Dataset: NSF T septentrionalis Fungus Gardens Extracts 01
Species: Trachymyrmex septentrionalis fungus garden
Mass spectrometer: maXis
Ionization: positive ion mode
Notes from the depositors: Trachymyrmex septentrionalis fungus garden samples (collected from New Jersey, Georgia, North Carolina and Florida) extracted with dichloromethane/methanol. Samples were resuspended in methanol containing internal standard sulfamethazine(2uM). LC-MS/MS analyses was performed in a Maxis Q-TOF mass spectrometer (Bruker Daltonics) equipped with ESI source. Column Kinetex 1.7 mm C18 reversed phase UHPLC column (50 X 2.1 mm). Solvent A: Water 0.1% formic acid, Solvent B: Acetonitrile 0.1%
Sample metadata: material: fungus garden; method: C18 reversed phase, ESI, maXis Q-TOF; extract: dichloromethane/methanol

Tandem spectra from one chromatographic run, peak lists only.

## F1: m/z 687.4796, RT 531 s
strong (>30%): 687.4778 599.3872
medium (5-30%): 685.4562 319.2251 447.2661 391.2422 503.3378 684.4930 570.3765 463.2950 461.2848 301.1161 448.2688 600.3804

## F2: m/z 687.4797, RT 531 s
strong (>30%): 687.4801 599.3890
medium (5-30%): 600.3903 685.4617 407.2432 335.2222 293.2162 653.4522 560.3543 669.4692 503.3307 557.3642 375.2519 336.2621

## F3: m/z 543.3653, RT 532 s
strong (>30%): 543.3677
medium (5-30%): 189.1636 361.1279 401.2787 343.0641 367.3032 331.3472 193.1205 259.1643 525.3988 441.3092 179.0343 197.1495 469.2947

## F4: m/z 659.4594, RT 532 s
strong (>30%): 657.4749 575.2611 447.2867 602.3466 371.2502 505.3323 621.4232 563.3827 381.1422 622.4121 389.2577 285.0959 503.3321
medium (5-30%): 277.2099

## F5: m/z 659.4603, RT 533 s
strong (>30%): 657.4097 353.2627 505.3299 448.3019 451.3026 531.4025 255.1180 533.3553 544.3821 640.4403 514.3181 593.2553 574.3506 447.2975

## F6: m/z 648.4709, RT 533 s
strong (>30%): 237.1074 646.4625 645.4659 335.2209 568.4143 224.0987 590.4080 259.2006 591.4046 645.4261 648.4731 195.1001
medium (5-30%): 319.2265 617.3889

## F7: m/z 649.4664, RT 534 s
strong (>30%): 647.4880 195.1022 237.1113 647.4437 590.4008 335.2183 223.0970 568.4199 207.1017
medium (5-30%): 337.2280 591.4072 333.2020 491.3389 207.1299

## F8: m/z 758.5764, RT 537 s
strong (>30%): 286.2742 292.2619 275.2378 560.5014 274.2534 257.2255 280.2635 184.0734
medium (5-30%): 561.5015 578.5181 287.2735 542.4933 310.2741 245.2261

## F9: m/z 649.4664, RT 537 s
strong (>30%): 566.2867 223.0928 647.4789 237.1098 349.2347 195.1013 335.2160 564.2724 590.4092
medium (5-30%): 649.4753 551.2740 238.1104 337.2340 207.1326

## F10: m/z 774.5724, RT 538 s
strong (>30%): 286.2745 290.2441 274.2514 308.2560 261.2183 273.2192 542.4943 292.2635 275.2357
medium (5-30%): 771.6035 309.2607 291.2486 257.2262 287.2794

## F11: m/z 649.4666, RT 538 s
strong (>30%): 237.1092 566.2877 647.4877 223.0945 335.2180 195.0967 321.2387 349.2328 224.1004
medium (5-30%): 590.3970 367.2377 337.2337 319.2178 238.1139

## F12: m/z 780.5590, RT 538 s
strong (>30%): 780.5579
medium (5-30%): 184.0742 185.0812 778.5277 777.5478
weak (<5%): 332.1859 495.2896 181.1203 638.3856 282.0452 305.2050 427.3224 259.2260 269.1464

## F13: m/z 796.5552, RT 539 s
strong (>30%): 796.5475 201.0351 596.3672
medium (5-30%): 184.0716 568.3411 778.5565 313.1234 418.3252 404.3149 569.3500 335.2715 792.5719 597.3774 626.3769

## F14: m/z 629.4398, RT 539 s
strong (>30%): 317.2089 308.1563 501.3159 629.4367 541.3430 337.2373 572.4003 335.2239 207.0995 290.1361 351.2085 279.2311 263.1231 339.2885

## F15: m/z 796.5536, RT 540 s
strong (>30%): 596.3792 334.2697 796.5585 626.3840 404.3187 419.3286 418.3249 312.1162 568.3409 184.0759 779.5416 314.1734 793.4858 201.0347

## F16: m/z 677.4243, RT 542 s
strong (>30%): 677.4273 617.4017
medium (5-30%): 675.4408 675.4776 265.1385 266.1363 247.0860 407.1853 674.4659 545.3367 303.2389 558.3833 505.2747 312.1595

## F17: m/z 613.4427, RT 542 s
strong (>30%): 613.4410 319.2199 610.2975
medium (5-30%): 317.2081 611.3006 611.3850 262.1440 423.3664 312.2974 308.1458 595.4272 611.9310 550.2837 596.4477

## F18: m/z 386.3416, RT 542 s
strong (>30%): 386.3384 190.1217
medium (5-30%): 274.2183 204.1351 333.2774 367.3570 246.1840 228.1796 177.1659 294.0677 316.3070 368.3853 248.1779 212.2319

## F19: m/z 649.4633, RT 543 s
strong (>30%): 237.1108 335.2186 223.0943
medium (5-30%): 647.4773 590.4023 337.2288 193.1173 207.1347 319.2243 649.4714 320.2263 321.2412 456.2924 591.3920

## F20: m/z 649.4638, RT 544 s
strong (>30%): 237.1098 335.2179 223.0923 195.0997
medium (5-30%): 647.4895 591.3904 646.4814 647.4340 590.4019 336.2238 193.1193 207.1375 238.1124 337.2305

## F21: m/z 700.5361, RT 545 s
strong (>30%): 337.2726 597.5011 335.2557 532.4207 275.1996 547.3574 447.2749 697.5003
medium (5-30%): 184.0737 247.2054 622.4446 177.1607 615.4937 340.1159

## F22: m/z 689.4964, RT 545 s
strong (>30%): 689.4940 687.4812
medium (5-30%): 686.4662 505.3456 447.2883 227.1258 561.3671 391.2504 409.2588 198.0488 437.2108 619.4093 397.2216 319.2288

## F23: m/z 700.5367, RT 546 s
strong (>30%): 337.2693 447.2809 679.4621 335.2569 597.4858 389.2550 615.4917 532.4120 573.3599 275.2050 277.2136 697.4972 353.2668 463.2497

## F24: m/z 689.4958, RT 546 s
strong (>30%): 689.4909 687.4770
medium (5-30%): 601.4101 223.1295 686.4712 319.2227 505.3356 409.2569 447.2820 391.2451 573.3960 393.2569 375.2473 321.2357

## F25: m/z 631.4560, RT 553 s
strong (>30%): 501.3207 317.2088 502.3231 284.1490 274.1794 233.1122 503.3527 631.4518
medium (5-30%): 293.1736 291.1154 397.2753 356.0700 335.2204 515.3384

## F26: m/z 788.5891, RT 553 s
strong (>30%): 300.2907 308.2583 290.2453 257.2257 278.2480 184.0764 274.2513 275.2333
medium (5-30%): 291.2540 292.2601 464.3745 575.5164 556.5125 262.2542

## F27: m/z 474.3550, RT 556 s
strong (>30%): 474.3538 362.2326
medium (5-30%): 363.2342 250.1105 472.3383 471.3416
weak (<5%): 439.3157 275.2200 210.0884 223.1326 292.0188 299.2055 275.2692 362.3035

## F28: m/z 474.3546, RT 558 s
strong (>30%): 474.3529 362.2287
medium (5-30%): 363.2409 250.1015 193.1641 280.1553
weak (<5%): 418.2490 223.1150 365.1847 402.3228 472.3515 252.1319 240.1869 263.2339

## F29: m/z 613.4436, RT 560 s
strong (>30%): 319.2222 613.4418
medium (5-30%): 317.2117 320.2332 333.2051 249.2271 279.2314 413.2643 191.9801 335.2266 319.2636 447.2897
weak (<5%): 278.1519 309.2545

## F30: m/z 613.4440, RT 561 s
strong (>30%): 319.2241 613.4440
medium (5-30%): 317.2111 320.2241 335.2159 279.2367 611.4303 337.2310 277.2157
weak (<5%): 321.2393 175.1488 213.1944 543.4685 221.0621

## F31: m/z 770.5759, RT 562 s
strong (>30%): 290.2459 291.2485 300.2902 420.3408 438.3603 184.0735 292.2613
medium (5-30%): 308.2542 578.5254 599.5015 239.2366 273.2211 572.5004 590.5081

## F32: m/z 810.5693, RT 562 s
strong (>30%): 666.4182 667.4206
medium (5-30%): 810.5807 792.5543 413.2672 668.4211 793.5617 808.5479 622.3919
weak (<5%): 421.3275 496.2817 808.4938 486.3579 348.2892

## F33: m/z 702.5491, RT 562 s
strong (>30%): 337.2737 617.5046 339.2893 505.3845 338.2766 491.3821 229.1400
medium (5-30%): 599.4987 263.2396 279.2465 383.1140 618.5110 549.3651 559.3701

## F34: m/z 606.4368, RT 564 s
strong (>30%): 276.1598 322.1668 606.4327 336.1801 235.1371 217.1217 258.1490
medium (5-30%): 434.2907 277.1618 323.1678 277.2158 435.2875 189.0894 364.1757

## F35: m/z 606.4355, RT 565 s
strong (>30%): 276.1581 258.1494 336.1817 322.1643 217.1221 434.2908
medium (5-30%): 606.4356 235.1337 494.3146 277.1635 190.1228 337.1824 364.1750 323.1697

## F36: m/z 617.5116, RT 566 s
strong (>30%): 615.4575 617.5084 335.2196 319.2255
medium (5-30%): 525.4673 599.4885 320.2260 505.4266 543.4703 507.4525 379.2821 526.4623 614.4520 427.3557

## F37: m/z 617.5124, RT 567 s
strong (>30%): 615.4549 617.5069 319.2256 337.2334 335.2227
medium (5-30%): 338.2419 505.4264 427.3549 525.4617 599.4775 255.1725 405.3659 519.4277 320.2336

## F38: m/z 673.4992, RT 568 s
strong (>30%): 673.5013 671.4838
medium (5-30%): 467.3715 319.2243 375.2503 227.1297 313.2764 239.0963 211.0999
weak (<5%): 373.1951 670.4785 321.2392 399.2451 228.1295

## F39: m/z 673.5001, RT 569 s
strong (>30%): 673.4995
medium (5-30%): 671.4817 237.0774 507.4082 313.2738
weak (<5%): 467.3694 319.2276 375.2507 284.1470 323.2186 227.1280 483.3531 336.2144 468.3895

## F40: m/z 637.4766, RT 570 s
strong (>30%): 269.1489 465.3358 381.2752 353.2047 553.4193 223.1430 423.2773 251.1403 363.2682 311.1561
medium (5-30%): 637.4724 493.4075 441.2952 466.3300

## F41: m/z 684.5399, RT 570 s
strong (>30%): 337.2747 477.3186 615.5023 353.2662 279.2346 616.4985
medium (5-30%): 339.2909 261.2200 183.1372 251.2360 263.2353 184.1441 338.2798 354.2601

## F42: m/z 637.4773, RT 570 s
strong (>30%): 269.1490 423.2812 465.3306 466.3422 381.2807 223.1444 363.2647 441.2982 251.1329 311.1609 553.4182
medium (5-30%): 270.1527 335.1977 635.4537

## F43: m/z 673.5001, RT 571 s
strong (>30%): 673.4999 671.4849
medium (5-30%): 319.2205 375.2483 335.2172
weak (<5%): 399.2345 377.2725 239.0908 211.0602 507.4010 396.2799 200.0883 313.2720 320.2270

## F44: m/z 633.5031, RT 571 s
strong (>30%): 353.2682 337.2709 183.1376 319.2296 223.1434 195.0961 251.2400 381.2677 321.2349 353.2054 363.2657 503.3387 631.4104 335.2010

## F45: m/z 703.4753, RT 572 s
strong (>30%): 703.4744
medium (5-30%): 515.3640 701.4714 339.2871 493.3863 531.3638 227.1239 421.2193 532.3685 229.1395 534.4219 533.4246 401.2424 422.2303

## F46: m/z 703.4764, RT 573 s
strong (>30%): 703.4763
medium (5-30%): 421.2222 533.4175 295.0787 515.3690 531.3647 371.2263 351.2464 423.2573 701.4615 515.3963 219.0677 510.3819 411.3595

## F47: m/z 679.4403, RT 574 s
strong (>30%): 679.4404 239.0927
medium (5-30%): 677.4433 257.1024 677.4936 639.4510 619.4119 507.3025 620.4169 193.0820 239.2338 663.4861 566.2877 567.2931

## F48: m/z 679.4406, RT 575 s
strong (>30%): 679.4382 239.0919 619.4186
medium (5-30%): 547.3544 677.4272 217.1118 535.3552 677.4840 313.1652 491.3718 257.0995 221.0880 240.1013 620.4285

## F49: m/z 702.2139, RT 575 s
strong (>30%): 355.0710 359.0279 285.0099
medium (5-30%): 356.0735 223.0627 299.0621 357.0690 225.0436 429.0869 281.0490 360.0311 341.0175 373.0843 300.0618

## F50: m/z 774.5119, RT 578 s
strong (>30%): 774.5114
medium (5-30%): 714.4962 772.4954 334.1643 715.4952 295.1179
weak (<5%): 297.1321 772.6006 602.3599 352.1775 771.6017 316.1508 662.3868 353.1802

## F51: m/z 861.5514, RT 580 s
strong (>30%): 415.1740 471.2372 527.2986
medium (5-30%): 528.3025 563.2292 472.2402 416.1790 861.5554 731.4106 619.2894 675.3514 564.2291 581.2380 620.2933

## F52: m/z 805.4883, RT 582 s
strong (>30%): 471.2366 415.1719 527.2974 619.2897
medium (5-30%): 416.1777 472.2469 675.3488 731.4101 528.3017 353.2724 802.5574 279.2344 563.2263 183.1401

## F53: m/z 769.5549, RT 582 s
strong (>30%): 334.1646 352.1760
medium (5-30%): 288.1592 306.1718 335.1700 316.1563 260.1664 332.1487 243.1532 353.1740 242.1524 350.1554 408.2396 766.6120

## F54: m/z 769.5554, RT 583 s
strong (>30%): 334.1631 352.1742 408.2362
medium (5-30%): 288.1566 335.1678 353.1703 394.1839 306.1678 270.1460 421.2582 431.3304 307.1734 333.1501 390.2203

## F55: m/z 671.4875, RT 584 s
strong (>30%): 671.4859 669.4701
medium (5-30%): 250.1456 326.1604 610.4726 498.3402 382.2271 668.4881 210.0770 337.2756 251.0915 611.4766 338.2847 208.1347

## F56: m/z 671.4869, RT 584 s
strong (>30%): 671.4841 669.4686
medium (5-30%): 250.1455 610.4622 208.1299 326.1689 244.1347 382.2201 294.1331 339.2862 251.0936 493.3755 498.3297 397.3493

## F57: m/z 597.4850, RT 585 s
strong (>30%): 264.1232 262.1059
medium (5-30%): 192.1382 282.1351 220.0945 488.3034 236.1330 265.1286 190.1195 190.1421 202.0686 216.0929 218.1154 246.1158

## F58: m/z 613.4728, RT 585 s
strong (>30%): 221.0453 223.0597 279.2272 335.2157 263.2300 239.0579 313.2728 337.2295 217.1917 245.2286 578.5142 501.4098 595.4898 241.0694

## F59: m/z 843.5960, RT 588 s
strong (>30%): 843.5992 841.5801
medium (5-30%): 840.6274 713.4686 825.5671 839.6069 399.2432 493.3868 653.4972 495.3859 628.4357 675.5128 716.4853 840.5883

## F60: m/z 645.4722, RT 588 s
strong (>30%): 643.5342 645.4661 467.3686 331.2302 347.2897 405.2576 391.2491
medium (5-30%): 341.1409 177.1466 351.2487 334.2112 331.1358 504.3250 642.5804

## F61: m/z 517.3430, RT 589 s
strong (>30%): 307.1112 363.1727 251.0442
medium (5-30%): 364.1745 308.1107 420.2381 189.1651
weak (<5%): 419.2346 278.1368 437.2612 515.3559 289.2196 264.1270 381.1894

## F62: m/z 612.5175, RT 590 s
strong (>30%): 355.0661 245.2275 261.2132 279.2317 280.2377 350.2000 274.2569 299.0637 275.2373 365.3148 221.0542 459.4101 222.0429 423.3660

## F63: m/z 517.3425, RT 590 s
strong (>30%): 363.1689 307.1111 251.0459 364.1756
medium (5-30%): 308.1122 408.2604 219.0826 307.1867 501.3761 420.2436 419.2405 252.0529 226.1038 201.0064

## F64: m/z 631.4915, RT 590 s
strong (>30%): 277.2147 337.2697 629.4955 207.1000 239.0526 260.2098 299.2711
medium (5-30%): 343.2553 363.1689 613.4678 219.1727 311.2141 195.0738 615.4808

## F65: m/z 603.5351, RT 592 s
strong (>30%): 490.3157 601.4833 193.1247 601.4341 271.1207 488.2979 378.1764 601.5359 193.1625 208.1068 201.1271 473.3394 600.4359
medium (5-30%): 195.0944

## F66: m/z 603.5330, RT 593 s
strong (>30%): 603.5293 490.3080 601.4813 583.4548 294.1824 216.0627
medium (5-30%): 571.4863 265.2525 600.4310 392.2507 223.2250 491.3142 204.1845 296.2081

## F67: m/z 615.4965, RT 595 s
strong (>30%): 615.4926
medium (5-30%): 597.4794 523.4427 321.2398 457.3631 541.4725 319.2252 320.2290 235.0965 204.1225 399.3645 207.0934 599.5026 186.1120

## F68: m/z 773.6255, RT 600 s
strong (>30%): 355.0686 773.6243 601.5165 299.0676 285.0052
medium (5-30%): 359.0287 491.3770 184.0737 475.3764 771.6120 756.6018 281.0586 755.6530 313.2100

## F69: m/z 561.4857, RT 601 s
strong (>30%): 561.4910 525.4694 544.4745 307.2558 293.2474 419.3840 449.3633 405.3720 543.4768
medium (5-30%): 231.1722 273.2667 463.3698 391.3597 464.3717

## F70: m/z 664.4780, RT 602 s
strong (>30%): 664.4761 552.3550
medium (5-30%): 440.2259 510.3383 339.2926 241.1984 293.2096 492.3410 336.2105 396.2346 551.3279 552.3163 553.3674 290.2025

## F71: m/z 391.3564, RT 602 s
strong (>30%): 225.0401 275.2532 181.1258 389.2526 215.1430 280.1927 372.3622 268.1852 335.2951 223.1639 391.3619 280.2305 187.1180 265.2158

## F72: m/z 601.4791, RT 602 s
strong (>30%): 319.2239 321.2377 599.4642 601.4741
medium (5-30%): 322.2448 320.2216 583.4600 277.2110 377.3236 210.1539 314.2805 213.0119 423.3596 410.3408

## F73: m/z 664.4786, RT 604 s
strong (>30%): 664.4776 552.3538
medium (5-30%): 553.3565 380.2143 440.2274 278.1425 492.3346 662.5089 493.3361 554.3707 337.2744
weak (<5%): 336.2210 491.3704 324.1415

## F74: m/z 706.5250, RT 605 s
strong (>30%): 706.5211 594.4042
medium (5-30%): 482.2725 595.4108 436.2729 352.1353 550.4139 177.0890 284.2794 306.1340 409.2678 464.2642 596.4027 683.4592

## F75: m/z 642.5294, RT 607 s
strong (>30%): 296.1854 313.2736 335.2590 177.0890
medium (5-30%): 261.2188 573.4935 314.2796 309.1985 193.1157 184.0607 337.2365 425.3165 467.3775 507.4029

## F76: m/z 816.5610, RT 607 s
strong (>30%): 816.5601
medium (5-30%): 283.1158 362.1549 814.5400 265.1034 814.5823 757.5472 281.0987 363.1637 813.5731 815.0406 756.5515 323.1104 453.3502

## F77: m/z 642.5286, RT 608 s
strong (>30%): 177.0873 265.1747 309.2025 313.2713 337.2350
medium (5-30%): 296.1847 335.2529 573.4863 317.2491 339.2891 239.2446 340.2893 314.2892 193.1191

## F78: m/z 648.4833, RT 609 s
strong (>30%): 378.2265 286.1461 177.0877 309.2003 406.2195 226.1229 407.2762 304.1517 648.4895 193.1181 434.2910 265.1804 469.3502 178.0869

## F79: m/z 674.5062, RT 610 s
strong (>30%): 585.4117 543.3638 433.2887
medium (5-30%): 586.4177 674.5040 655.4842 557.4180 211.0593 434.2974 489.3568 391.2439 335.2120 490.3870 490.3589

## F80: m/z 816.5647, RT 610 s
strong (>30%): 816.5571 283.1203
medium (5-30%): 814.5477 756.5375 757.5427 265.1089 363.1642 323.1122 316.1499 362.1523 281.1018 325.1335 704.4513 298.1386

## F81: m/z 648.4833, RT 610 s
strong (>30%): 286.1442 378.2263 304.1542 406.2202
medium (5-30%): 519.3599 190.1236 322.1654 177.0867 379.2313 245.1203 276.1599 434.2931 287.1490 350.1635

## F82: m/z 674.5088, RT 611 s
strong (>30%): 585.4095 586.4120 391.2486 674.5083 433.2919
medium (5-30%): 543.3683 656.4928 544.3641 655.4903 447.3170 585.4795 335.2179 307.1532 277.2218

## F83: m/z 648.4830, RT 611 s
strong (>30%): 286.1454 378.2318 304.1591 519.3640
medium (5-30%): 190.1248 322.1649 245.1179 490.3554 379.2319 648.4902 434.2903 462.2855 491.3508 332.2183

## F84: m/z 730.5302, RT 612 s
strong (>30%): 730.5192
medium (5-30%): 239.0891 237.0724 728.5080 221.0796 228.0894 257.0988 295.1193 618.4182 195.1038 340.2356 291.1472 452.3281
weak (<5%): 621.3582

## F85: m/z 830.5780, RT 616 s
strong (>30%): 830.5778
medium (5-30%): 770.5589 334.1684 828.5467 828.5748 333.1470 294.2097 394.1779
weak (<5%): 352.1757 701.4680 340.1490 335.1675 278.1153 718.4495

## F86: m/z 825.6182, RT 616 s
strong (>30%): 334.1641 335.1662 306.1667
medium (5-30%): 332.1484 352.1762 288.1594 480.3260 823.5713 353.1747 336.1721 305.1624 307.1723 464.3062 350.1497

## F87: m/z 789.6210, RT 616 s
strong (>30%): 493.3901 505.3815 507.3958 261.2267 339.2914
medium (5-30%): 506.3838 183.1413 787.5553 491.3740 273.2689 604.5407 508.3741 251.2358 601.5129

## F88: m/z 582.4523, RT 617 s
strong (>30%): 532.4136 370.3458
medium (5-30%): 533.4241 253.1089 371.3469 254.1153 266.1241 272.1224 252.1010 255.1199 261.2161 281.1393 428.3895 208.0899

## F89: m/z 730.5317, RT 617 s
strong (>30%): 730.5228 239.0898 257.1032 294.1334 477.3188
medium (5-30%): 237.0744 391.2812 728.5152 193.0861 211.1003 727.4594 295.1331 197.1100 313.1205

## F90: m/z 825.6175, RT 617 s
strong (>30%): 334.1645
medium (5-30%): 352.1776 480.3346 332.1518 288.1584 335.1699 464.3032 507.3708 823.5666 353.2680 350.1473 394.1947 314.1438 768.5433

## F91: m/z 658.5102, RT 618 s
strong (>30%): 655.4909 658.5076 656.4962
medium (5-30%): 319.2229 375.2488 320.2285
weak (<5%): 301.2131 259.1700 277.2288 336.2735 199.1471 379.2371 191.1433 353.2665
